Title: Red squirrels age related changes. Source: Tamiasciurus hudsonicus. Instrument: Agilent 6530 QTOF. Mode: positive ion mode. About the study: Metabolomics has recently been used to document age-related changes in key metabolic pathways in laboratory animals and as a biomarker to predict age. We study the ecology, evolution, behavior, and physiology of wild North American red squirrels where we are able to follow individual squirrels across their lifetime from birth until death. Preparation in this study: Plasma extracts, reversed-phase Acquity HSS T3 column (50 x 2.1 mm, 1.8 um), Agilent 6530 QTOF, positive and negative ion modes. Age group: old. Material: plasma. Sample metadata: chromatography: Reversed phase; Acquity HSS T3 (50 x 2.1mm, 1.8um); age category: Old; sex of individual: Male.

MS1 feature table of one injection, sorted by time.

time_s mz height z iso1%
57 84.080 1.0e4 1 7
57 126.054 4.0e3 - -
58 212.056 6.6e3 - -
58 173.044 7.2e3 - -
58 110.014 2.8e3 - -
59 184.086 9.1e3 - -
59 158.117 7.3e3 - -
59 194.025 3.7e3 - -
59 158.151 3.7e3 - -
59 233.985 3.2e3 - -
59 175.002 1.8e4 - -
59 56.051 7.3e3 - -
59 102.056 6.1e3 - -
59 91.041 2.9e3 - -
59 113.030 2.9e3 - -
60 286.098 9.9e3 1 17
60 247.139 2.9e3 - -
60 231.100 1.1e4 - -
60 157.047 6.1e3 - -
60 119.047 4.2e3 - -
60 307.043 3.8e3 - -
61 169.038 1.8e4 1 17
61 166.060 1.2e4 - -
61 95.012 6.8e3 - -
61 230.140 3.6e3 - -
61 176.106 3.1e3 - -
61 282.122 5.7e3 1 24
61 258.112 5.4e3 - -
61 156.076 5.2e3 - -
62 124.041 1.3e4 - -
62 262.130 8.7e3 1 16
62 119.017 6.7e3 - -
62 237.000 1.7e4 1 9
62 132.079 1.5e4 - -
62 116.107 1.3e4 1 10
62 154.049 7.1e3 - -
62 58.067 6.8e3 - -
62 230.993 6.2e3 1 12
62 210.062 5.4e3 - -
62 193.037 3.3e3 - -
